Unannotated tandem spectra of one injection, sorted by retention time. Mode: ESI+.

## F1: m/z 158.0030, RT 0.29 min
Product m/z | 125.0026 | 106.9920 | 97.0077 | 128.9508 | 79.0215 | 90.9767 | 55.9349 | 146.9615 | 135.9455 | 84.9598 | 78.9973 | 153.9559 | 111.9684 | 140.1072 | 90.9479 | 100.0758 | 125.9610 | 88.9684
RelativeIntensity | 1000 | 502 | 331 | 221 | 209 | 206 | 163 | 124 | 99 | 97 | 89 | 68 | 67 | 61 | 47 | 47 | 45 | 44

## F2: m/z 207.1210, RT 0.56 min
Product m/z | 178.0863 | 207.1210 | 84.9598 | 184.9695 | 149.0598 | 179.0897 | 143.9967 | 174.9849 | 125.9861 | 188.1080 | 180.1024 | 162.0914 | 147.0811 | 58.0657 | 102.9706
RelativeIntensity | 1000 | 667 | 271 | 261 | 248 | 113 | 71 | 57 | 53 | 29 | 25 | 24 | 21 | 20 | 20

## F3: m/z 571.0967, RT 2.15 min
Product m/z | 301.0724 | 293.0133 | 302.0753 | 146.0690 | 226.0261 | 294.0167
RelativeIntensity | 1000 | 161 | 148 | 34 | 22 | 20

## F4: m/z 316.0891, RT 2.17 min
Product m/z | 156.0115 | 271.0317 | 108.0444 | 272.0341 | 116.0277 | 157.0151 | 92.0495 | 68.0499 | 177.9741 | 109.0478
RelativeIntensity | 1000 | 563 | 189 | 82 | 74 | 71 | 43 | 30 | 19 | 13

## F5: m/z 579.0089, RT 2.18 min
Product m/z | 345.0004 | 308.9878 | 326.9878 | 363.0117 | 579.0040 | 272.0010 | 156.0115 | 346.0016 | 290.0113 | 301.0726 | 58.9956 | 271.0327 | 485.3041 | 108.0445 | 231.9956 | 396.3739 | 190.0277 | 253.9929
RelativeIntensity | 1000 | 287 | 221 | 212 | 147 | 120 | 113 | 109 | 76 | 74 | 34 | 31 | 31 | 27 | 21 | 20 | 20 | 18

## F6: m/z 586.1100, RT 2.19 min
Product m/z | 271.0316 | 156.0115 | 314.9951 | 272.0343 | 108.0444 | 157.0149 | 315.9971 | 316.9907 | 116.0277 | 92.0495
RelativeIntensity | 1000 | 810 | 321 | 117 | 106 | 56 | 45 | 44 | 34 | 17

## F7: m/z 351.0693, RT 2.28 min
Product m/z | 351.0693 | 205.0847 | 173.0949 | 90.9768 | 206.0877 | 287.1079 | 174.0984 | 282.9033 | 214.1086 | 228.1241 | 246.1452
RelativeIntensity | 1000 | 701 | 170 | 94 | 83 | 18 | 17 | 13 | 10 | 9 | 9

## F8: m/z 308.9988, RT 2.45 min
Product m/z | 308.9991 | 233.9528 | 238.0877
RelativeIntensity | 1000 | 7 | 5

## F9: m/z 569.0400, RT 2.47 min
Product m/z | 156.0115 | 285.0204 | 108.0444 | 286.0232 | 157.0150 | 92.0494 | 68.0499 | 130.0167 | 109.0478 | 110.0601
RelativeIntensity | 1000 | 566 | 197 | 68 | 61 | 47 | 31 | 25 | 12 | 11

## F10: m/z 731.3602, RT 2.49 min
Product m/z | 156.0114 | 285.0208 | 140.0684 | 287.0184 | 358.9881 | 108.0445 | 92.0497 | 360.9870 | 373.8759 | 313.0675 | 373.8323 | 485.7275 | 717.5413 | 386.8469
RelativeIntensity | 1000 | 592 | 428 | 284 | 228 | 107 | 84 | 82 | 79 | 75 | 75 | 66 | 63 | 61

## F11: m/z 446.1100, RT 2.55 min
Product m/z | 446.1049 | 286.1307 | 253.1328 | 269.1281 | 254.1409 | 225.1384 | 152.1067 | 162.0915 | 285.1217 | 287.1337 | 241.1336 | 418.0713 | 164.1071 | 135.1043 | 258.1020 | 226.1451 | 255.1453 | 122.0971
RelativeIntensity | 1000 | 233 | 113 | 85 | 69 | 61 | 57 | 49 | 48 | 44 | 39 | 36 | 19 | 18 | 15 | 13 | 12 | 11

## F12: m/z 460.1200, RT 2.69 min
Product m/z | 460.1208 | 429.1024 | 430.1048 | 324.8932 | 180.9164 | 147.0261 | 224.1985 | 132.9874 | 77.9653
RelativeIntensity | 1000 | 881 | 412 | 246 | 66 | 63 | 61 | 60 | 55

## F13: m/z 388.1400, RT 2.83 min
Product m/z | 140.0681 | 282.0730 | 388.1375 | 356.1085 | 89.0599 | 283.0754 | 133.0856 | 155.0032 | 261.0787 | 243.9274
RelativeIntensity | 1000 | 427 | 356 | 323 | 87 | 61 | 54 | 48 | 44 | 43

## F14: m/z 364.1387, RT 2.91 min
Product m/z | 364.1386 | 90.9766 | 317.1206 | 57.0705 | 176.1070 | 149.0238 | 222.1139 | 290.1033 | 204.1020 | 217.1085 | 158.9645 | 246.2472 | 189.1136 | 330.0856 | 152.9933 | 250.1063 | 360.0545 | 181.2251
RelativeIntensity | 1000 | 371 | 247 | 226 | 214 | 114 | 110 | 99 | 82 | 69 | 64 | 64 | 60 | 60 | 59 | 59 | 59 | 56

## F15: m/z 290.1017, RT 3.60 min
Product m/z | 290.1021 | 90.9768 | 272.0919 | 220.9343 | 273.0947 | 200.1069 | 244.0961 | 228.1026 | 84.9600 | 61.9104
RelativeIntensity | 1000 | 786 | 469 | 150 | 93 | 71 | 41 | 35 | 19 | 17

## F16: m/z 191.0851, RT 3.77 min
Product m/z | 191.0854 | 167.9772 | 139.9825 | 105.9629 | 116.9662 | 133.0650 | 128.0191 | 154.9695 | 149.9534 | 168.9781 | 107.0602 | 80.9450 | 129.8820 | 58.0658 | 81.0873 | 110.0083 | 150.1035 | 166.9813
RelativeIntensity | 1000 | 512 | 281 | 212 | 198 | 172 | 129 | 68 | 32 | 26 | 21 | 20 | 19 | 18 | 18 | 17 | 17 | 17

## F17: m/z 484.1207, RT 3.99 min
Product m/z | 59.0497 | 484.1199 | 323.1384 | 117.0907 | 292.1559 | 324.1438 | 291.1487 | 202.1222 | 288.9230 | 90.9769 | 80.9479 | 178.1423 | 310.7849 | 97.1026 | 162.0335 | 157.0935 | 149.9038 | 196.1039
RelativeIntensity | 1000 | 872 | 738 | 320 | 271 | 246 | 136 | 101 | 76 | 75 | 73 | 72 | 71 | 68 | 66 | 65 | 63 | 63

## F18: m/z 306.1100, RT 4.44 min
Product m/z | 306.1095 | 90.9768 | 187.9094 | 295.8866 | 63.9790
RelativeIntensity | 1000 | 159 | 36 | 35 | 25

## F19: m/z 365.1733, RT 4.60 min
Product m/z | 365.1727 | 90.9768 | 354.7101 | 169.0490 | 64.9780
RelativeIntensity | 1000 | 324 | 78 | 67 | 66

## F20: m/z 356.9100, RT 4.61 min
Product m/z | 90.9768 | 220.9348 | 288.9213 | 266.0809 | 284.0913 | 312.0865 | 330.0986 | 80.9480 | 200.1810 | 54.0773 | 53.8982
RelativeIntensity | 1000 | 551 | 240 | 182 | 127 | 62 | 46 | 43 | 27 | 24 | 23

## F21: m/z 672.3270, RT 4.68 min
Product m/z | 268.0966 | 314.1381 | 286.1070 | 269.0998 | 315.1414 | 287.1100
RelativeIntensity | 1000 | 345 | 169 | 156 | 63 | 27

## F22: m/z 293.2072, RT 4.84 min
Product m/z | 293.2081 | 90.9769 | 265.7393 | 91.0292 | 271.1028 | 67.0675 | 53.0694 | 53.0634
RelativeIntensity | 1000 | 257 | 62 | 57 | 57 | 49 | 45 | 42

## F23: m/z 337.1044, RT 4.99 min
Product m/z | 337.1043 | 80.9479
RelativeIntensity | 1000 | 6

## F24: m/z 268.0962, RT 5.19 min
Product m/z | 98.9842 | 268.0964 | 155.0468 | 90.9766 | 80.9480 | 57.0704 | 69.0704 | 95.0855 | 228.2681 | 97.1011 | 212.1083 | 109.1008 | 225.8694 | 83.0854 | 211.1118 | 55.0549
RelativeIntensity | 1000 | 365 | 73 | 70 | 64 | 49 | 23 | 23 | 17 | 17 | 17 | 15 | 14 | 13 | 12 | 11

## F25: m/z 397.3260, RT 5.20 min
Product m/z | 379.3139 | 380.3161 | 397.3262 | 89.0599 | 357.1464 | 133.0859 | 71.0860 | 380.3615 | 313.6698 | 239.1490 | 85.1013 | 59.0497 | 90.9767 | 59.0607 | 80.9486 | 72.0896 | 57.0701 | 146.1791
RelativeIntensity | 1000 | 336 | 178 | 101 | 54 | 25 | 20 | 20 | 15 | 14 | 14 | 13 | 12 | 12 | 11 | 11 | 11 | 11

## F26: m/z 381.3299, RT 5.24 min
Product m/z | 381.3297 | 145.0429 | 129.0479 | 363.3185 | 90.9768 | 91.9268 | 80.9483 | 131.0278 | 252.8747 | 69.0910
RelativeIntensity | 1000 | 292 | 197 | 90 | 84 | 32 | 30 | 21 | 20 | 20

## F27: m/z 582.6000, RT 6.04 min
Product m/z | 282.2781 | 281.2944 | 299.3064 | 283.2825 | 280.2641 | 537.5344 | 216.1353 | 91.9250 | 161.1187 | 135.1083 | 529.8491 | 104.0367 | 84.9144 | 74.9813
RelativeIntensity | 1000 | 391 | 233 | 170 | 80 | 80 | 60 | 51 | 44 | 41 | 39 | 39 | 36 | 36

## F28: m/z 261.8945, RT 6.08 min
Product m/z | 194.0111 | 196.0065 | 176.0007 | 238.0005 | 239.9957 | 152.9848 | 177.9964 | 170.9951 | 195.0147 | 172.9907 | 148.0873 | 107.0603 | 136.0870 | 128.9849 | 153.9964 | 177.0054 | 243.2025 | 164.0821
RelativeIntensity | 1000 | 604 | 380 | 282 | 274 | 194 | 184 | 176 | 163 | 89 | 53 | 46 | 46 | 43 | 42 | 40 | 39 | 38

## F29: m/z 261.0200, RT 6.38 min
Product m/z | 194.0112 | 176.0007 | 238.0012 | 170.9951 | 195.0144 | 152.9848 | 128.9842 | 214.9853 | 239.0050 | 219.9902 | 177.0037 | 201.0779 | 152.0004 | 156.9798 | 184.9753 | 244.1191 | 209.8985 | 212.0227
RelativeIntensity | 1000 | 395 | 363 | 204 | 106 | 103 | 67 | 38 | 38 | 29 | 29 | 26 | 26 | 22 | 22 | 21 | 20 | 20

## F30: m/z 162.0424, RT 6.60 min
Product m/z | 110.0049 | 132.9907 | 139.0269 | 119.0103 | 162.0431 | 121.0161 | 114.9802 | 157.9863 | 118.0149 | 109.0098 | 122.0715 | 100.9994 | 134.9861 | 122.0832 | 115.9643 | 120.0558 | 132.9683 | 133.9749
RelativeIntensity | 1000 | 721 | 589 | 586 | 557 | 552 | 392 | 332 | 177 | 128 | 109 | 100 | 93 | 68 | 51 | 47 | 41 | 40

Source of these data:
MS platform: Q Exactive
Preparation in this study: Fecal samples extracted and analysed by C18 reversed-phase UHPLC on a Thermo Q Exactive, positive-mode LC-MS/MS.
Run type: standard
Material: standard mix
Data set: ONR MouseStudy
Repository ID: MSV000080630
